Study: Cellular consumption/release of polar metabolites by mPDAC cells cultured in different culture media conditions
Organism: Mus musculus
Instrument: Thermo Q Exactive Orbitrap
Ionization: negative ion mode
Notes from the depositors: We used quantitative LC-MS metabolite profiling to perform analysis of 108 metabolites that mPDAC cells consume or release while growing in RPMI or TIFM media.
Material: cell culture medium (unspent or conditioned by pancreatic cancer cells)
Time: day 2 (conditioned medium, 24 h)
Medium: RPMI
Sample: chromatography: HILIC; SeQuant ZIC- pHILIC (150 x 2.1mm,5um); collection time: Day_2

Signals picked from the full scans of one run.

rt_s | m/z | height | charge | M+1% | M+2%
366 | 365.970 | 7.2e4 | - | - | -
366 | 262.992 | 6.4e4 | - | - | -
366 | 271.977 | 5.2e4 | - | - | -
366 | 130.097 | 5.0e4 | - | - | -
366 | 291.002 | 4.6e4 | - | - | -
366 | 320.898 | 4.5e4 | - | - | -
366 | 89.003 | 4.3e4 | - | - | -
366 | 447.954 | 3.8e4 | - | - | -
366 | 335.007 | 3.7e4 | - | - | -
366 | 272.991 | 3.6e4 | - | - | -
366 | 159.444 | 3.3e4 | - | - | -
366 | 201.115 | 3.3e4 | - | - | -
366 | 125.902 | 2.8e4 | - | - | -
366 | 232.613 | 2.4e4 | - | - | -
366 | 271.354 | 2.4e4 | - | - | -
366 | 167.054 | 2.1e4 | - | - | -
367 | 92.031 | 2.4e5 | - | - | -
367 | 294.404 | 4.8e4 | - | - | -
367 | 382.032 | 2.4e4 | - | - | -
368 | 192.058 | 1.7e5 | - | - | -
368 | 190.060 | 1.5e5 | - | - | -
368 | 237.872 | 3.4e4 | - | - | -
369 | 187.034 | 1.4e5 | - | - | -
369 | 76.971 | 1.3e5 | - | - | -
369 | 423.941 | 1.2e5 | - | - | -
369 | 192.003 | 5.0e4 | - | - | -
369 | 131.085 | 4.6e4 | - | - | -
369 | 115.946 | 4.4e4 | - | - | -
369 | 129.020 | 4.0e4 | - | - | -
369 | 290.985 | 4.0e4 | - | - | -
370 | 92.030 | 1.6e5 | - | - | -
370 | 114.025 | 1.5e5 | - | - | -
370 | 136.042 | 1.2e5 | - | - | -
370 | 210.014 | 8.3e4 | - | - | -
370 | 93.041 | 6.7e4 | - | - | -
370 | 92.047 | 6.4e4 | - | - | -
370 | 138.035 | 5.9e4 | - | - | -
370 | 159.564 | 5.8e4 | - | - | -
370 | 98.821 | 5.8e4 | - | - | -
370 | 384.524 | 5.7e4 | - | - | -
370 | 261.038 | 5.6e4 | - | - | -
370 | 341.002 | 5.6e4 | - | - | -
370 | 85.206 | 5.6e4 | - | - | -
370 | 188.419 | 5.2e4 | - | - | -
370 | 197.527 | 4.8e4 | - | - | -
370 | 133.055 | 4.7e4 | - | - | -
370 | 166.909 | 4.4e4 | - | - | -
370 | 301.905 | 4.4e4 | - | - | -
370 | 436.949 | 4.2e4 | - | - | -
370 | 152.924 | 3.9e4 | - | - | -
370 | 74.223 | 3.9e4 | - | - | -
370 | 108.137 | 3.8e4 | - | - | -
370 | 173.091 | 3.8e4 | - | - | -
370 | 84.870 | 3.6e4 | - | - | -
370 | 143.302 | 3.3e4 | - | - | -
370 | 283.166 | 3.2e4 | - | - | -
370 | 72.391 | 2.7e4 | - | - | -
372 | 159.500 | 1.3e5 | - | - | -
372 | 179.057 | 1.2e5 | - | - | -
372 | 334.980 | 9.9e4 | - | - | -
372 | 136.108 | 9.2e4 | - | - | -
372 | 92.043 | 9.2e4 | - | - | -
372 | 662.402 | 8.8e4 | - | - | -
372 | 214.020 | 8.8e4 | - | - | -
372 | 865.191 | 8.2e4 | - | - | -
372 | 92.023 | 6.1e4 | - | - | -
372 | 159.561 | 5.7e4 | - | - | -
372 | 224.242 | 5.4e4 | - | - | -
372 | 86.160 | 5.3e4 | - | - | -
372 | 188.427 | 5.2e4 | - | - | -
372 | 115.974 | 5.0e4 | - | - | -
372 | 192.244 | 4.8e4 | - | - | -
372 | 129.018 | 4.8e4 | - | - | -
372 | 85.197 | 4.5e4 | - | - | -
372 | 566.582 | 4.1e4 | - | - | -
372 | 109.795 | 4.1e4 | - | - | -
372 | 144.137 | 4.1e4 | - | - | -
372 | 149.316 | 4.0e4 | - | - | -
372 | 74.214 | 3.9e4 | - | - | -
372 | 82.274 | 3.8e4 | - | - | -
372 | 176.458 | 3.6e4 | - | - | -
372 | 147.031 | 3.5e4 | - | - | -
372 | 81.553 | 3.4e4 | - | - | -
372 | 71.795 | 3.0e4 | - | - | -
373 | 130.094 | 1.1e5 | - | - | -
373 | 132.036 | 9.9e4 | - | - | -
373 | 423.933 | 7.0e4 | - | - | -
373 | 350.360 | 6.6e4 | - | - | -
373 | 184.704 | 6.4e4 | - | - | -
373 | 469.735 | 5.3e4 | - | - | -
373 | 136.086 | 5.0e4 | - | - | -
373 | 271.321 | 4.7e4 | - | - | -
373 | 74.212 | 4.7e4 | - | - | -
373 | 463.919 | 4.6e4 | - | - | -
373 | 329.087 | 4.3e4 | - | - | -
373 | 115.603 | 4.2e4 | - | - | -
373 | 104.413 | 4.1e4 | - | - | -
373 | 157.125 | 4.0e4 | - | - | -
373 | 82.637 | 4.0e4 | - | - | -
373 | 158.589 | 3.9e4 | - | - | -
373 | 312.354 | 3.8e4 | - | - | -
373 | 74.844 | 3.6e4 | - | - | -
373 | 169.819 | 3.6e4 | - | - | -
373 | 146.693 | 3.4e4 | - | - | -
373 | 150.205 | 3.4e4 | - | - | -
373 | 113.812 | 3.4e4 | - | - | -
373 | 301.901 | 3.4e4 | - | - | -
373 | 227.529 | 3.3e4 | - | - | -
373 | 161.540 | 3.1e4 | - | - | -
373 | 140.835 | 2.8e4 | - | - | -
374 | 76.971 | 2.1e5 | - | - | -
374 | 118.032 | 1.9e5 | - | - | -
374 | 182.068 | 1.1e5 | - | - | -
374 | 80.012 | 1.1e5 | - | - | -
374 | 320.087 | 7.8e4 | - | - | -
374 | 196.010 | 7.5e4 | - | - | -
374 | 753.673 | 7.2e4 | - | - | -
374 | 159.446 | 7.0e4 | - | - | -
374 | 340.994 | 6.4e4 | - | - | -
374 | 294.400 | 5.6e4 | - | - | -
374 | 216.295 | 5.6e4 | - | - | -
374 | 168.752 | 5.3e4 | - | - | -
374 | 287.176 | 5.3e4 | - | - | -
374 | 245.160 | 5.1e4 | - | - | -
374 | 165.602 | 5.1e4 | - | - | -
374 | 119.312 | 5.0e4 | - | - | -
374 | 360.119 | 4.2e4 | - | - | -
374 | 256.744 | 4.2e4 | - | - | -
374 | 74.218 | 4.1e4 | - | - | -
374 | 86.022 | 4.0e4 | - | - | -
374 | 107.594 | 4.0e4 | - | - | -
374 | 205.875 | 3.9e4 | - | - | -
374 | 162.539 | 3.8e4 | - | - | -
374 | 113.227 | 3.7e4 | - | - | -
374 | 179.924 | 3.6e4 | - | - | -
374 | 121.884 | 3.5e4 | - | - | -
374 | 137.988 | 3.4e4 | - | - | -
374 | 152.012 | 3.4e4 | - | - | -
374 | 74.201 | 3.4e4 | - | - | -
374 | 80.141 | 3.0e4 | - | - | -
374 | 74.229 | 2.9e4 | - | - | -
374 | 73.602 | 2.7e4 | - | - | -
375 | 211.010 | 2.2e5 | - | - | -
375 | 89.015 | 1.5e5 | - | - | -
375 | 159.503 | 1.3e5 | - | - | -
375 | 423.958 | 1.1e5 | - | - | -
375 | 553.742 | 7.5e4 | - | - | -
375 | 85.013 | 6.3e4 | - | - | -
375 | 117.035 | 6.0e4 | - | - | -
375 | 85.201 | 5.4e4 | - | - | -
375 | 250.850 | 5.1e4 | - | - | -
375 | 586.756 | 5.0e4 | - | - | -
375 | 128.692 | 4.4e4 | - | - | -
375 | 395.753 | 4.3e4 | - | - | -
375 | 687.970 | 4.0e4 | - | - | -
375 | 74.217 | 4.0e4 | - | - | -
375 | 411.495 | 4.0e4 | - | - | -
375 | 80.966 | 3.9e4 | - | - | -
375 | 119.947 | 3.9e4 | - | - | -
375 | 74.237 | 3.3e4 | - | - | -
375 | 75.477 | 3.1e4 | - | - | -
376 | 638.019 | 9.0e4 | - | - | -
376 | 122.969 | 7.5e4 | - | - | -
376 | 96.986 | 6.9e4 | - | - | -
376 | 143.109 | 6.1e4 | - | - | -
376 | 300.122 | 5.2e4 | - | - | -
376 | 85.204 | 4.7e4 | - | - | -
376 | 228.934 | 4.0e4 | - | - | -
376 | 79.106 | 3.9e4 | - | - | -
376 | 115.982 | 3.3e4 | - | - | -
377 | 92.041 | 1.2e5 | - | - | -
377 | 92.045 | 6.2e4 | - | - | -
377 | 71.014 | 5.7e4 | - | - | -
377 | 112.041 | 4.3e4 | - | - | -
377 | 261.062 | 3.3e4 | - | - | -
377 | 232.615 | 3.2e4 | - | - | -
377 | 74.241 | 1.9e4 | - | - | -
379 | 170.041 | 9.7e4 | - | - | -
379 | 159.505 | 8.6e4 | - | - | -
379 | 103.016 | 4.8e4 | - | - | -
379 | 506.353 | 3.0e4 | - | - | -
379 | 85.217 | 2.5e4 | - | - | -
380 | 135.046 | 3.5e4 | - | - | -
381 | 157.977 | 4.4e4 | - | - | -
381 | 199.001 | 3.1e4 | - | - | -
381 | 133.925 | 2.9e4 | - | - | -
382 | 343.901 | 3.6e4 | - | - | -
382 | 148.971 | 3.5e4 | - | - | -
382 | 125.901 | 3.1e4 | - | - | -
383 | 209.951 | 5.5e4 | - | - | -
383 | 277.966 | 5.3e4 | - | - | -
383 | 295.923 | 4.1e4 | - | - | -
383 | 85.030 | 4.0e4 | - | - | -
383 | 150.922 | 3.6e4 | - | - | -
383 | 391.911 | 3.2e4 | - | - | -
383 | 207.947 | 3.0e4 | - | - | -
383 | 252.932 | 2.1e4 | - | - | -
383 | 115.992 | 2.0e4 | - | - | -
385 | 92.039 | 8.1e4 | - | - | -
385 | 124.985 | 8.0e4 | - | - | -
385 | 94.978 | 5.6e4 | - | - | -
385 | 339.930 | 5.6e4 | - | - | -
385 | 357.941 | 4.5e4 | - | - | -
385 | 243.901 | 4.5e4 | - | - | -
385 | 139.977 | 2.9e4 | - | - | -
386 | 314.933 | 5.6e4 | - | - | -
387 | 237.952 | 1.7e5 | - | - | -
387 | 315.930 | 4.9e4 | - | - | -
387 | 115.004 | 2.2e4 | - | - | -
389 | 101.982 | 5.3e4 | - | - | -
389 | 165.080 | 2.1e4 | - | - | -
391 | 130.083 | 8.1e4 | - | - | -
392 | 130.083 | 9.7e4 | - | - | -
392 | 184.969 | 4.0e4 | - | - | -
392 | 104.004 | 2.2e4 | - | - | -
393 | 130.101 | 4.1e4 | - | - | -
393 | 93.010 | 2.0e4 | - | - | -
394 | 130.083 | 1.7e5 | - | - | -
394 | 215.067 | 5.5e4 | - | - | -
394 | 244.966 | 3.4e4 | - | - | -
394 | 115.004 | 2.8e4 | - | - | -
394 | 207.824 | 2.2e4 | - | - | -
394 | 523.371 | 2.1e4 | - | - | -
394 | 81.046 | 2.0e4 | - | - | -
395 | 283.166 | 2.3e4 | - | - | -
396 | 119.036 | 4.1e4 | - | - | -
396 | 358.883 | 2.5e4 | - | - | -
396 | 134.974 | 2.4e4 | - | - | -
396 | 214.071 | 2.3e4 | - | - | -
398 | 304.055 | 1.3e5 | - | - | -
398 | 136.108 | 1.0e5 | - | - | -
399 | 130.095 | 6.5e4 | - | - | -
399 | 131.086 | 5.9e4 | - | - | -
399 | 130.075 | 4.4e4 | - | - | -
399 | 130.081 | 4.3e4 | - | - | -
399 | 145.985 | 2.7e4 | - | - | -
399 | 138.021 | 2.3e4 | - | - | -
400 | 284.270 | 3.2e4 | - | - | -
400 | 226.077 | 3.1e4 | - | - | -
400 | 637.990 | 2.7e4 | - | - | -
400 | 104.004 | 2.6e4 | - | - | -
400 | 220.938 | 2.3e4 | - | - | -
400 | 130.070 | 2.2e4 | - | - | -
400 | 171.068 | 2.1e4 | - | - | -
400 | 355.047 | 2.1e4 | - | - | -
401 | 334.060 | 1.3e5 | 1 | 19 | -
401 | 208.936 | 5.2e4 | - | - | -
401 | 310.904 | 3.9e4 | - | - | -
401 | 139.027 | 3.6e4 | - | - | -
401 | 194.941 | 2.3e4 | - | - | -
401 | 333.039 | 2.3e4 | - | - | -
401 | 157.052 | 1.9e4 | - | - | -
401 | 210.934 | 1.9e4 | - | - | -
402 | 76.971 | 1.8e5 | - | - | -
402 | 293.046 | 2.8e4 | - | - | -
402 | 159.508 | 2.6e4 | - | - | -
402 | 188.907 | 2.4e4 | - | - | -
404 | 126.906 | 1.4e5 | - | - | -
404 | 139.020 | 1.1e5 | - | - | -
404 | 310.099 | 9.8e4 | - | - | -
404 | 154.949 | 6.3e4 | - | - | -
404 | 174.956 | 6.1e4 | - | - | -
404 | 320.898 | 3.0e4 | - | - | -
405 | 232.926 | 1.2e5 | - | - | -
405 | 75.009 | 3.6e4 | - | - | -
405 | 270.067 | 3.3e4 | - | - | -
405 | 138.971 | 3.2e4 | - | - | -
405 | 300.873 | 2.6e4 | - | - | -
405 | 414.879 | 1.9e4 | - | - | -
405 | 290.896 | 1.9e4 | - | - | -
405 | 115.996 | 1.9e4 | - | - | -
406 | 173.959 | 9.2e4 | - | - | -
406 | 166.083 | 7.0e4 | - | - | -
406 | 400.107 | 2.9e4 | - | - | -
406 | 324.008 | 2.2e4 | - | - | -
406 | 463.939 | 2.0e4 | - | - | -
406 | 275.937 | 2.0e4 | - | - | -
406 | 126.033 | 2.0e4 | - | - | -
406 | 86.025 | 2.0e4 | - | - | -
406 | 398.876 | 2.0e4 | - | - | -
407 | 297.920 | 2.3e4 | - | - | -
407 | 86.000 | 2.0e4 | - | - | -
408 | 322.012 | 1.7e5 | - | - | -
408 | 411.093 | 4.2e4 | - | - | -
408 | 128.014 | 2.6e4 | - | - | -
408 | 94.973 | 2.1e4 | - | - | -
410 | 96.978 | 1.9e5 | - | - | -
410 | 299.071 | 3.2e4 | - | - | -
410 | 116.036 | 3.0e4 | - | - | -
410 | 115.922 | 2.3e4 | - | - | -
410 | 662.390 | 2.3e4 | - | - | -
410 | 130.052 | 2.1e4 | - | - | -
410 | 156.068 | 2.1e4 | - | - | -
411 | 191.033 | 4.9e4 | - | - | -
411 | 177.042 | 2.5e4 | - | - | -
411 | 244.033 | 2.1e4 | - | - | -
412 | 114.935 | 2.8e4 | - | - | -
412 | 638.018 | 2.7e4 | - | - | -
412 | 213.015 | 2.7e4 | - | - | -
412 | 323.012 | 2.5e4 | - | - | -
412 | 232.028 | 2.1e4 | - | - | -
412 | 261.042 | 2.1e4 | - | - | -
412 | 469.736 | 1.9e4 | - | - | -
413 | 225.066 | 2.5e4 | - | - | -
413 | 224.244 | 1.9e4 | - | - | -
414 | 153.062 | 4.7e4 | - | - | -
414 | 423.956 | 3.9e4 | - | - | -
416 | 94.985 | 5.1e4 | - | - | -
416 | 159.500 | 4.8e4 | - | - | -
416 | 189.078 | 2.0e4 | - | - | -
417 | 242.105 | 2.8e4 | - | - | -
417 | 122.026 | 2.7e4 | - | - | -
418 | 149.045 | 2.2e4 | - | - | -
419 | 229.042 | 3.5e4 | - | - | -
419 | 133.993 | 3.4e4 | - | - | -
419 | 165.021 | 3.0e4 | - | - | -
419 | 138.047 | 1.9e4 | - | - | -
420 | 190.011 | 6.1e4 | - | - | -
420 | 191.021 | 4.1e4 | - | - | -
420 | 115.004 | 3.5e4 | - | - | -
420 | 341.025 | 3.3e4 | - | - | -
420 | 339.203 | 2.8e4 | - | - | -
420 | 74.227 | 2.5e4 | - | - | -
420 | 261.063 | 2.5e4 | - | - | -
420 | 457.958 | 2.2e4 | - | - | -
420 | 87.592 | 2.1e4 | - | - | -
420 | 159.068 | 2.1e4 | - | - | -
421 | 111.021 | 6.6e4 | - | - | -
421 | 265.150 | 3.9e4 | - | - | -
421 | 127.922 | 2.3e4 | - | - | -
423 | 196.912 | 3.7e4 | - | - | -
423 | 306.017 | 3.1e4 | - | - | -
423 | 98.838 | 2.7e4 | - | - | -
423 | 74.234 | 2.2e4 | - | - | -
424 | 254.884 | 7.8e4 | - | - | -
424 | 255.983 | 4.2e4 | - | - | -
424 | 164.985 | 3.1e4 | - | - | -
424 | 138.055 | 2.6e4 | - | - | -
425 | 125.901 | 4.8e4 | - | - | -
425 | 464.267 | 4.7e4 | - | - | -
425 | 115.004 | 4.1e4 | - | - | -
425 | 131.010 | 3.6e4 | - | - | -
425 | 668.723 | 3.4e4 | - | - | -
425 | 323.026 | 2.8e4 | - | - | -
425 | 227.131 | 2.4e4 | - | - | -
426 | 76.971 | 1.2e5 | - | - | -
426 | 143.917 | 6.2e4 | - | - | -
426 | 121.005 | 3.2e4 | - | - | -
426 | 115.984 | 2.6e4 | - | - | -
426 | 82.637 | 2.6e4 | - | - | -
426 | 89.206 | 2.2e4 | - | - | -
426 | 329.088 | 2.2e4 | - | - | -
426 | 98.822 | 2.1e4 | - | - | -
427 | 160.028 | 1.6e5 | - | - | -
427 | 128.026 | 1.4e5 | - | - | -
427 | 128.045 | 1.1e5 | - | - | -
427 | 212.019 | 6.0e4 | - | - | -
427 | 147.031 | 4.8e4 | - | - | -
427 | 280.065 | 4.8e4 | - | - | -
427 | 409.949 | 2.6e4 | - | - | -
427 | 97.989 | 2.4e4 | - | - | -
427 | 227.528 | 2.2e4 | - | - | -
427 | 85.204 | 2.0e4 | - | - | -
427 | 85.199 | 2.0e4 | - | - | -
429 | 128.019 | 1.4e5 | - | - | -
429 | 128.055 | 9.8e4 | - | - | -
429 | 116.072 | 6.4e4 | - | - | -
429 | 250.851 | 3.5e4 | - | - | -
429 | 216.295 | 3.3e4 | - | - | -
429 | 753.672 | 3.2e4 | - | - | -
429 | 80.975 | 2.7e4 | - | - | -
429 | 98.832 | 2.6e4 | - | - | -
429 | 261.077 | 2.4e4 | - | - | -
429 | 71.795 | 2.4e4 | - | - | -
429 | 78.090 | 2.3e4 | - | - | -
430 | 150.018 | 1.8e5 | - | - | -
430 | 88.005 | 1.1e5 | - | - | -
430 | 284.079 | 1.1e5 | - | - | -
430 | 196.905 | 9.4e4 | - | - | -
430 | 129.057 | 6.4e4 | - | - | -
430 | 232.979 | 5.6e4 | - | - | -
430 | 79.031 | 5.3e4 | - | - | -
430 | 159.445 | 4.1e4 | - | - | -
430 | 668.118 | 4.1e4 | - | - | -
430 | 115.034 | 3.9e4 | - | - | -
430 | 104.413 | 3.8e4 | - | - | -
430 | 205.874 | 3.6e4 | - | - | -
430 | 184.705 | 3.3e4 | - | - | -
430 | 121.884 | 3.2e4 | - | - | -
430 | 74.221 | 3.1e4 | - | - | -
430 | 541.274 | 3.1e4 | - | - | -
430 | 667.621 | 3.0e4 | - | - | -
430 | 149.317 | 3.0e4 | - | - | -
430 | 237.872 | 2.9e4 | - | - | -
430 | 74.203 | 2.8e4 | - | - | -
430 | 271.319 | 2.7e4 | - | - | -
430 | 85.186 | 2.6e4 | - | - | -
430 | 90.031 | 2.5e4 | - | - | -
430 | 85.207 | 2.5e4 | - | - | -
430 | 86.409 | 2.4e4 | - | - | -
